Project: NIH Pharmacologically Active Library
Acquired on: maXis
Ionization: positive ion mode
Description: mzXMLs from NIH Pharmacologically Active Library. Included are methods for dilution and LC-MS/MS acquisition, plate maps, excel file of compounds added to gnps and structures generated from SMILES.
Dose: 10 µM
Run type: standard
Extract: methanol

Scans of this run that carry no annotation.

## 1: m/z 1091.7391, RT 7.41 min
143.0119   4
170.9364   4
225.2490   4
240.9554   30
242.9523   19
272.0159   3
329.2176   4
409.1432   24
410.1476   10
411.1460   15
412.1480   5
426.1785   3
527.3979   4
537.4017   6
569.1719   3
577.3325   100
578.0239   3
578.3370   28
579.3314   49
580.3315   22
581.3296   5
581.4264   5

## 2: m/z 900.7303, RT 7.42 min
95.0845   52
109.1003   55
115.0175   31
127.0824   40
139.1398   30
142.1541   30
143.0177   31
144.0326   35
161.0256   30
163.1507   57
164.1621   29
173.1304   66
175.1462   88
191.1397   32
193.1561   51
194.1619   31
198.1826   33
228.1948   100
245.1652   31
537.3864   70
655.0024   32
840.7410   37

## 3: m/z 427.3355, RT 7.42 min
106.0549   25
120.0823   28
134.0986   24
139.0107   36
152.1116   29
162.1272   25
163.1577   30
165.1468   29
173.1293   41
175.1490   24
183.1190   27
201.1743   26
203.1723   25
211.1271   26
228.0988   27
280.1357   23
353.1754   32
366.2550   23
424.3296   56
424.4012   24
424.4832   24
427.3337   100

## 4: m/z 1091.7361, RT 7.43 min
123.1243   4
163.8372   4
222.9346   4
240.9611   26
242.9566   16
279.8382   5
409.1431   45
410.1465   10
411.1451   11
412.1555   5
427.3526   4
510.0862   4
537.3905   8
539.4022   4
540.9868   4
554.3969   4
577.3318   100
577.4072   8
578.3359   21
579.3314   48
580.3420   16
581.3520   4

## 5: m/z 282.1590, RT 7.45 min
106.0518   24
107.0487   33
107.0627   18
119.0582   17
120.0550   60
121.0504   14
135.0789   37
143.1453   15
146.0605   19
150.0930   14
154.0619   21
159.0600   14
170.0945   16
179.0292   16
183.0664   58
210.0900   15
222.1262   14
224.1241   14
226.0961   100
227.0938   23
267.1319   15
282.1593   55

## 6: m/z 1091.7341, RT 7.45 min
143.0104   8
203.1864   5
223.0765   5
223.9394   4
240.9595   25
242.9578   5
269.9059   6
409.1445   33
410.1461   9
411.1388   16
412.1485   5
428.7214   5
537.3940   11
538.3864   7
576.3882   6
577.3289   100
578.3301   43
579.3293   79
580.3263   10
581.3394   13
581.4519   5
582.3384   5

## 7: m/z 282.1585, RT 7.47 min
91.0546   22
105.0703   14
107.0485   18
108.0533   11
117.0676   13
120.0535   23
121.0636   10
123.0784   11
135.0790   31
168.0852   17
180.0777   29
182.0840   10
183.0691   35
196.0752   10
197.0781   17
198.0881   16
206.0936   9
226.0976   100
227.1028   23
252.1108   13
266.1255   17
282.1570   39

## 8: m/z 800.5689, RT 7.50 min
164.9362   39
220.9666   31
230.9928   27
277.0616   29
403.1572   40
405.1321   28
459.2821   51
509.1487   72
513.1339   27
537.3795   39
539.4178   28
543.3697   83
544.3765   40
544.8627   29
545.3641   45
545.4026   31
677.3253   29
677.3397   30
678.3488   38
749.3520   100
750.3672   34
751.3652   47

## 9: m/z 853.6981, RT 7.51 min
111.1152   14
115.0275   17
127.9027   16
143.0157   97
144.0263   15
161.0269   41
162.0258   16
321.8612   15
329.1327   16
329.1986   21
336.2080   19
339.2831   78
339.4125   21
340.2848   23
340.3996   16
347.1789   17
537.3910   100
538.3914   64
539.3961   24
755.4891   23
756.5169   18
808.9708   17

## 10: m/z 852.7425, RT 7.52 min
58.9371   17
97.1139   15
115.0007   16
115.0199   19
142.1184   18
143.0152   100
192.8357   15
241.2078   15
329.2141   32
337.1027   16
338.3351   22
339.2862   51
340.2969   29
348.2292   15
349.0691   15
417.2152   15
537.3905   57
538.3931   55
675.9866   22
755.5117   20
807.9995   18
823.5165   18

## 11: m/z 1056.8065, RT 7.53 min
537.3931   92
538.3961   100
539.3944   49
540.3957   13
541.3956   3
543.3730   3

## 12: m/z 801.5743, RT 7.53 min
162.9389   32
204.9687   23
219.1609   22
231.0000   27
273.0400   25
329.1024   48
329.2145   24
331.1255   31
403.1420   24
404.1551   24
459.7792   31
460.7908   32
509.1495   26
537.3867   24
543.3698   100
544.3553   39
544.8629   44
545.3665   42
677.3392   24
749.3595   67
751.3603   24
783.5768   31

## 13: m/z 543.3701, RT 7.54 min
89.1069   40
130.8662   34
134.9436   57
144.9202   37
159.1153   35
164.9332   35
175.0069   39
179.1891   35
181.0537   59
184.1142   41
202.9653   52
203.0418   38
218.9918   40
221.1071   35
234.9583   41
236.9670   49
275.0444   36
291.0422   37
405.1332   44
540.3891   100
541.3963   60
541.4477   69

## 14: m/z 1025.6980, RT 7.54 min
97.1002   3
111.0586   3
143.0166   5
239.9205   3
268.8509   3
275.1151   3
329.2065   6
434.2742   3
461.2896   3
493.5496   3
494.4299   3
511.2923   15
512.3029   6
513.2767   3
516.4205   3
531.3959   3
535.3361   3
537.3900   100
538.3954   30
539.3922   11
540.3950   5
1025.6913   3

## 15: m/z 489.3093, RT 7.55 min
45.0429   26
95.0848   28
95.1022   30
107.0987   27
116.8458   26
137.1350   37
147.1136   37
149.1315   26
163.1145   25
209.1335   27
235.0467   24
246.1042   30
252.0567   38
265.0633   76
273.1003   30
294.3383   24
321.1262   83
335.7702   27
377.1862   100
378.1909   47
434.2630   34
487.4180   27

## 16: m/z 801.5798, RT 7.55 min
143.0167   75
144.0240   29
161.0240   35
189.1636   26
218.9946   22
220.9794   23
247.0271   26
284.2924   100
329.1120   33
329.2139   29
376.1806   25
401.1457   23
537.3896   21
543.3694   70
543.8747   57
544.3672   50
544.8700   23
545.3650   24
679.3120   22
680.3312   23
749.3531   33
751.3576   30

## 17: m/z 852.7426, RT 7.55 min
89.0055   11
109.0978   19
128.1459   12
143.0161   100
144.0198   19
145.0112   13
175.1438   12
194.1370   13
214.1572   13
219.1724   18
325.0399   17
329.2088   15
336.3066   13
338.3339   21
339.3576   15
445.2765   12
460.7896   12
537.3925   29
563.3322   13
808.0031   13
816.0855   11
848.6082   11

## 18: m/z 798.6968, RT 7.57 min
115.0216   18
143.0156   100
145.0112   10
161.0242   15
216.9850   8
246.0228   6
284.2929   48
285.2943   7
289.0658   6
329.1096   10
329.2129   14
331.1077   6
403.1336   8
459.2805   9
511.1483   9
515.4200   6
537.3652   7
543.3685   25
543.8777   9
677.3445   6
749.3589   14
750.3770   8

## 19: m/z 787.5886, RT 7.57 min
104.9984   100
113.0602   27
122.0874   25
143.0165   25
173.0663   27
192.9987   38
214.9997   25
234.9947   25
277.2172   25
301.1105   27
403.1712   27
450.7825   30
487.2992   25
526.3925   27
534.3729   35
546.3401   26
657.4406   55
675.4557   57
676.4404   38
731.5057   44
785.4614   31
787.5842   79

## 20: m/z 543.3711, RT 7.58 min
91.9856   28
97.0649   29
105.0671   28
123.1154   46
158.9872   34
162.9303   45
163.1447   27
178.9520   30
196.9256   27
213.2086   31
232.9962   26
233.0164   28
234.9551   27
246.0072   27
331.1122   26
334.1345   28
340.9616   26
475.1569   27
540.3799   59
540.3865   100
541.4163   37
541.4334   45

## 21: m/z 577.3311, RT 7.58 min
122.0982   23
149.0609   20
154.9575   19
168.9391   28
170.9360   21
185.1228   23
186.9390   21
196.9354   21
209.9747   25
222.9464   26
236.2535   21
240.9570   100
242.9541   36
247.0979   19
283.2277   20
363.2404   24
407.3543   22
409.1558   42
410.1349   34
411.1294   45
463.2321   20
539.4275   24

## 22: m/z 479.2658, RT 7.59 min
111.0858   6
117.0675   5
121.0985   6
145.0962   5
153.0703   8
162.1296   6
171.1029   7
236.1158   6
251.0452   20
252.0466   15
301.1761   5
307.1130   8
308.1140   18
309.1137   7
364.1693   10
365.1717   6
378.1040   7
382.0308   6
387.4065   5
462.7096   5
477.4026   5
479.2675   100

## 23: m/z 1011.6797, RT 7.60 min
143.0154   2
495.2587   4
497.2776   6
498.2774   3
537.3922   100
538.3951   37
539.3965   15
540.3994   4

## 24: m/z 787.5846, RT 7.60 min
104.9990   34
107.9883   29
123.0778   32
203.1778   29
307.1068   35
332.3069   29
363.1672   79
364.1722   61
421.1565   45
534.8975   41
601.3882   100
602.3859   49
657.4515   89
658.4482   37
659.4412   53
675.4469   41
713.5167   34
715.5200   36
731.5132   84
732.5043   36
733.5135   38
769.5645   32

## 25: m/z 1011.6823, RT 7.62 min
143.0164   4
364.1896   2
441.2169   3
495.2557   5
497.2755   13
498.2807   3
499.2924   4
537.3918   100
537.4722   3
538.3970   41
539.3965   14
540.3848   3

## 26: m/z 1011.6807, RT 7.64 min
144.0213   2
210.0469   2
349.9883   3
363.1754   2
402.1331   2
441.2174   4
495.2590   5
496.2700   3
496.3459   2
496.3725   2
497.2825   18
498.2735   4
501.4117   3
519.2517   2
536.9114   2
537.3927   100
538.3135   2
538.3973   41
538.6931   2
539.3976   21
539.5110   2
540.3864   4

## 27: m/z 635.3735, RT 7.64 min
56.9133   22
122.0973   43
153.0581   23
178.0931   23
187.0740   58
189.0869   41
205.0866   29
209.0758   23
211.0837   27
233.0770   91
251.0945   91
252.1010   37
269.1035   45
285.3387   23
294.1711   22
364.2086   24
464.2380   35
481.1634   24
575.3474   48
632.4466   100
633.4222   33
635.3795   69

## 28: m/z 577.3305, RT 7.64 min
109.0978   15
162.0562   19
165.1698   14
168.9386   15
196.9425   20
206.0964   23
222.9458   15
232.1871   17
240.9572   100
242.9585   35
245.1465   20
245.1901   15
273.0609   15
313.2709   14
320.2244   16
392.1536   16
409.1453   48
409.1844   15
411.1553   20
475.1529   14
573.4822   15
575.3643   18

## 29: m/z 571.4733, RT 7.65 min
101.0945   13
107.0864   12
115.0199   13
121.1008   13
133.0038   13
133.0336   12
141.0858   12
143.0160   100
145.0136   15
161.0280   24
201.1743   12
305.1374   14
314.1699   12
391.2752   14
463.2710   12
478.3514   13
492.4448   12
542.1355   13
569.4219   13
569.4800   21
569.8702   15
569.9034   13

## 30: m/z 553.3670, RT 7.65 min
93.0156   30
117.9651   33
163.0764   24
163.1501   27
185.0849   61
198.1230   25
205.0811   54
225.0728   66
232.1902   25
235.1505   31
255.9584   26
285.2480   28
363.1670   29
438.2222   32
439.2226   28
465.2308   26
497.2842   44
550.4193   26
550.6226   65
551.3489   100
551.4136   33
553.3664   31

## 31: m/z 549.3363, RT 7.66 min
107.0835   21
115.9589   32
134.0663   24
152.0845   19
154.8485   19
161.0580   42
179.0663   65
185.0795   27
189.0571   34
197.0782   26
201.1149   20
218.1132   21
225.0735   83
239.7416   19
240.9728   21
306.1463   21
377.1908   41
437.2145   42
448.8449   20
489.3176   35
490.3223   23
549.3381   100

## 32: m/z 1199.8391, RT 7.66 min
537.3904   100
537.7972   2
538.3956   33
539.3964   8
540.3950   3
664.4456   2
670.4194   2
685.4335   10
686.4272   4
686.4385   5
687.4211   2

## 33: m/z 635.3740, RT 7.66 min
109.1006   30
159.0810   49
177.0893   34
182.8147   30
205.0878   80
209.0792   54
233.0813   61
251.0902   100
269.1009   30
270.0981   29
270.1414   28
289.1538   30
326.1767   28
403.2019   39
515.3333   38
519.2928   33
575.3482   42
575.3823   44
576.3680   41
632.4180   44
633.4127   32
635.3795   76

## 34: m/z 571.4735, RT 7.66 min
95.0944   23
101.0604   22
101.0764   22
109.0975   22
115.0193   59
133.0267   22
135.1077   21
137.0627   23
143.0153   100
149.1241   20
150.1296   20
151.1458   19
161.0274   27
169.1015   23
203.1779   19
231.2023   19
250.1012   21
256.9623   24
345.3639   20
569.3611   23
569.4091   19
569.4704   25

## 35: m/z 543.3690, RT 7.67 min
149.1289   49
158.9737   39
162.9346   65
164.9549   39
166.9497   38
179.0689   38
206.9722   40
207.0746   45
219.0022   62
219.1756   53
222.7437   41
225.0771   53
230.9924   45
234.9585   46
287.0626   52
305.6693   41
357.1475   43
406.1260   39
453.1479   45
540.3891   100
541.4050   49
541.4233   71

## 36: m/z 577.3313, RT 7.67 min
115.0241   13
121.1007   15
170.9359   31
175.0462   14
186.9589   15
211.1877   15
221.1040   16
223.2400   13
224.9562   14
240.9589   100
241.9602   17
242.7558   14
242.9573   59
287.2683   14
311.0553   14
311.2519   18
360.3821   16
409.1440   26
410.1580   20
557.3624   14
574.4457   21
575.3782   18

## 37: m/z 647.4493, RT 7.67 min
130.1658   16
147.1186   26
148.1123   20
157.1205   19
158.9270   15
172.1067   18
177.0930   17
183.0947   15
217.0504   16
235.0574   18
236.0424   15
291.1172   15
292.1200   15
293.2533   16
309.2081   15
347.1785   31
349.1285   15
423.2127   18
425.4021   16
535.3168   16
587.7013   17
647.4554   100

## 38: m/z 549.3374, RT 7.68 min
97.0982   13
105.0682   13
115.9644   15
133.0662   40
151.0771   15
161.0590   65
162.0659   19
162.9339   13
173.8002   15
179.0660   27
189.0544   61
207.0638   43
208.0753   14
225.0733   63
226.0786   16
376.1789   17
377.1988   26
433.2568   17
437.2080   17
489.3135   63
491.3353   16
549.3353   100

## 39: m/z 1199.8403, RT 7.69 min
519.2674   2
537.3927   100
538.3958   29
539.3969   12
540.3923   3
685.4296   15
686.4420   4

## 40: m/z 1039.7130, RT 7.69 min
123.1131   4
134.8648   3
141.1708   4
143.0147   9
231.2022   4
269.2227   4
275.1135   6
329.2094   6
481.2588   4
520.2500   5
525.2172   4
525.3051   22
526.3066   9
537.3023   4
537.3910   100
537.4880   4
538.3275   4
538.3964   54
539.3906   19
540.3946   5
543.3669   5
543.8797   7

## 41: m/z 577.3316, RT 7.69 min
144.0778   17
168.9333   29
171.1002   19
186.9485   17
198.9416   18
224.9436   40
239.1747   18
240.9592   100
242.9560   74
350.2337   18
409.1411   38
410.1481   20
410.3725   18
416.8003   17
462.2899   16
464.2863   17
466.2569   19
574.4053   19
575.3503   26
575.4067   26
575.4581   17
577.3268   37

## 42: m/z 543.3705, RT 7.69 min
111.1181   36
128.0647   35
136.9531   39
137.1325   36
165.0188   35
165.0776   37
167.0834   35
169.9073   35
181.0508   38
183.0569   43
194.1562   35
213.8745   35
219.0009   42
225.0676   47
240.1235   48
263.0374   52
264.9518   34
374.3933   39
509.1559   37
540.3879   66
541.4019   39
541.4377   100

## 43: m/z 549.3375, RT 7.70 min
111.0418   26
133.0175   22
135.0437   23
137.0617   35
137.1256   22
139.0740   36
140.0831   24
167.0661   29
183.0678   42
185.0815   67
207.0642   38
207.0861   25
225.0767   100
226.0707   32
377.1919   26
379.1954   31
439.2346   49
465.2692   26
489.3189   41
491.3229   43
547.3776   34
549.3353   80

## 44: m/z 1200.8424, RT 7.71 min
537.3920   100
538.3954   31
539.3927   12
540.4006   3
685.4315   8
686.4346   6
687.4409   2

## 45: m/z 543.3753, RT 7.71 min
112.9480   18
123.1110   16
139.0819   16
162.9289   16
166.1278   23
167.0672   23
170.9597   20
179.1517   18
180.9452   42
183.0605   16
185.0798   17
207.0661   18
216.9800   17
219.1786   16
222.9635   30
232.1263   21
240.1252   18
258.1429   18
287.1367   16
540.3915   34
541.3948   21
543.3816   100

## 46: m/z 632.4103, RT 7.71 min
150.0914   25
179.1038   41
187.1023   24
208.2104   23
216.1320   22
221.1217   23
235.1473   22
244.1128   28
244.1346   37
251.0859   28
266.1437   36
269.0121   25
293.1655   27
325.1689   28
460.2532   40
461.2765   25
549.5101   24
575.3453   31
629.4213   27
629.9062   23
630.7495   30
632.4098   100

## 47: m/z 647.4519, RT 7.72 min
120.9978   25
130.1590   27
133.0955   24
154.0792   24
168.1400   29
191.1203   23
235.0475   63
291.1087   40
292.1160   32
311.2694   27
347.1780   50
348.1622   23
396.2791   25
424.2288   24
438.2941   28
441.2870   44
537.3929   38
538.3998   26
604.4136   26
644.7578   25
645.4388   28
647.4513   100

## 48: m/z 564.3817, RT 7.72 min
110.0582   44
122.0994   33
128.0670   33
156.0620   32
157.0756   34
179.1144   35
181.2089   35
240.1116   32
240.1331   34
252.1292   33
257.7350   31
280.1111   36
281.2983   42
291.0998   37
341.3844   34
363.2632   32
482.3780   60
504.3507   78
526.3058   32
561.3376   33
562.4268   53
564.3774   100

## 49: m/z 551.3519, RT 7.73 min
113.1322   45
124.0935   48
164.0615   39
167.0686   56
183.0647   76
185.0791   46
207.0661   70
208.0669   38
225.0735   72
245.1808   41
265.0688   65
283.2614   39
305.1721   48
376.1909   40
398.9940   47
417.1177   39
436.7830   41
437.2152   45
463.2452   42
497.3108   39
549.3360   100
551.3537   51

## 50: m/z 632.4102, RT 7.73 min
119.0615   23
137.0581   22
151.0162   22
167.0578   22
200.1198   23
205.0899   26
216.1044   25
216.1427   22
251.0897   22
267.0003   26
287.0052   35
293.1746   62
302.0646   26
435.2702   25
477.3333   25
572.3732   62
573.3772   29
593.4737   29
620.3803   23
628.8816   30
630.5662   24
632.4122   100

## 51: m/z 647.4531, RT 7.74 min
135.1170   22
147.1151   35
154.0891   20
181.0831   23
182.0808   18
235.0508   30
284.1497   18
291.1135   41
313.1863   19
316.1450   19
347.1710   25
392.3079   20
441.2927   33
442.2950   25
537.3289   18
538.4070   18
591.3986   30
592.4203   19
600.3626   20
607.4959   19
645.4854   25
647.4483   100

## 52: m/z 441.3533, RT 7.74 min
95.0820   35
124.9063   28
126.0635   36
134.9343   33
135.0383   34
153.0543   62
159.0902   30
164.1456   37
174.0051   29
189.1608   34
216.9889   33
227.1348   32
233.1556   40
244.1534   32
260.2271   32
267.1955   36
340.2307   42
373.9167   35
395.1113   39
410.2520   29
438.3776   29
441.3536   100

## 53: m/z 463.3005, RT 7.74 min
80.8956   26
121.1052   19
143.0715   22
150.0906   16
163.1425   19
171.0717   17
183.1163   17
184.1169   18
193.1178   18
214.1572   17
259.0501   25
272.1571   17
278.0165   19
280.1646   16
300.0892   21
351.1725   25
352.1848   29
354.1898   20
372.3788   19
383.3977   24
433.1881   16
463.2998   100

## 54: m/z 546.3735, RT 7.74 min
95.0867   27
164.9627   30
168.9385   26
175.1569   27
179.0666   45
180.9448   33
183.0140   33
183.0627   54
201.0924   40
208.9723   26
222.9857   31
225.0728   27
329.1183   38
331.1013   30
435.2660   27
489.3108   37
492.8246   29
543.3765   91
543.4496   48
544.3777   52
544.4128   36
546.3689   100

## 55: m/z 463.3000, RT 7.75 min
121.0832   32
127.8350   29
135.1146   22
141.0502   26
143.0190   27
149.1264   25
159.1127   36
167.8639   29
203.0898   23
209.0814   27
239.0547   40
273.7385   29
277.1080   27
282.8760   23
296.7024   24
334.2981   23
337.1718   30
351.1750   64
352.1808   25
377.1910   27
461.2323   26
463.2999   100

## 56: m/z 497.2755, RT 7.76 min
137.1255   33
159.0825   33
191.1725   32
213.0952   34
218.1278   32
226.9397   34
246.1882   32
253.0560   38
307.7886   35
337.0878   32
369.1986   38
370.1885   40
372.3708   34
375.1952   60
423.3026   36
441.2194   38
442.2028   32
442.6926   37
481.2764   32
494.4410   52
495.3518   35
497.2777   100

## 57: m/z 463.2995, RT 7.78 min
65.0824   27
127.1452   28
133.9304   26
161.1306   26
168.1323   24
187.0860   23
188.1547   27
223.1419   27
240.1764   23
246.1478   24
300.9931   24
313.9863   24
341.2998   22
352.0055   22
353.2314   31
378.1660   29
386.2752   23
405.2641   21
430.2683   26
449.3385   24
461.3769   24
463.2985   100

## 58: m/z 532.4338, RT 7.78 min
97.0963   18
104.9997   70
106.9937   36
107.0905   25
109.0977   18
115.0199   40
141.0172   21
143.0148   100
159.1002   22
161.0240   18
167.0707   20
236.9914   19
248.0531   23
251.0397   20
271.1433   21
292.8615   20
323.2159   21
339.2108   26
345.2049   21
363.1729   25
491.3454   21
529.4595   20

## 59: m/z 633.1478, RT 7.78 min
107.8663   35
111.1236   38
122.0950   30
133.1001   32
161.9067   30
162.0942   39
209.1017   35
216.1072   29
226.0438   29
227.0374   30
234.1229   29
264.1492   39
286.0191   37
293.1757   50
294.1812   33
355.0780   30
500.2533   34
537.4047   48
568.9105   32
594.4808   30
631.4272   55
633.1527   100

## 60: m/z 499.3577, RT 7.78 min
123.1154   24
145.0927   18
150.0955   18
151.0993   22
177.1593   19
213.1563   17
229.1972   16
239.1195   22
239.1749   16
241.1706   16
263.1183   17
275.2027   19
279.0844   16
389.1872   18
401.3071   19
414.2729   21
460.2768   16
468.2148   18
479.4358   19
497.2764   38
497.8034   17
499.3566   100

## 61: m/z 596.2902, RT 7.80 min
133.0795   5
137.9940   4
162.9798   6
216.1218   5
238.1142   7
291.2149   5
297.1587   5
319.2277   4
384.1072   6
440.2297   5
441.2132   4
442.2352   6
464.1451   5
482.2509   6
497.2788   6
537.3953   7
538.4034   6
539.3167   4
567.3307   4
573.3389   5
594.5002   6
596.2922   100

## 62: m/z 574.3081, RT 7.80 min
116.0148   47
168.9377   22
186.9456   30
228.1468   19
235.8132   21
240.9596   84
242.9854   43
259.1656   28
291.1161   36
305.0667   19
347.1677   24
361.1371   25
368.1458   29
375.0841   24
403.2368   20
409.1404   20
410.1536   21
445.1907   54
486.8951   21
487.1977   20
537.3125   100
543.2651   46

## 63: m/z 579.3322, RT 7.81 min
98.9843   11
110.9097   11
118.0083   11
149.0561   11
149.0925   12
168.9405   32
170.9304   16
186.9507   11
188.9496   18
240.9582   100
242.9522   20
243.9616   12
285.2714   11
285.8499   11
395.7919   13
409.1417   16
410.1382   18
411.1432   20
537.3110   95
538.3088   13
577.3371   15
577.3900   11
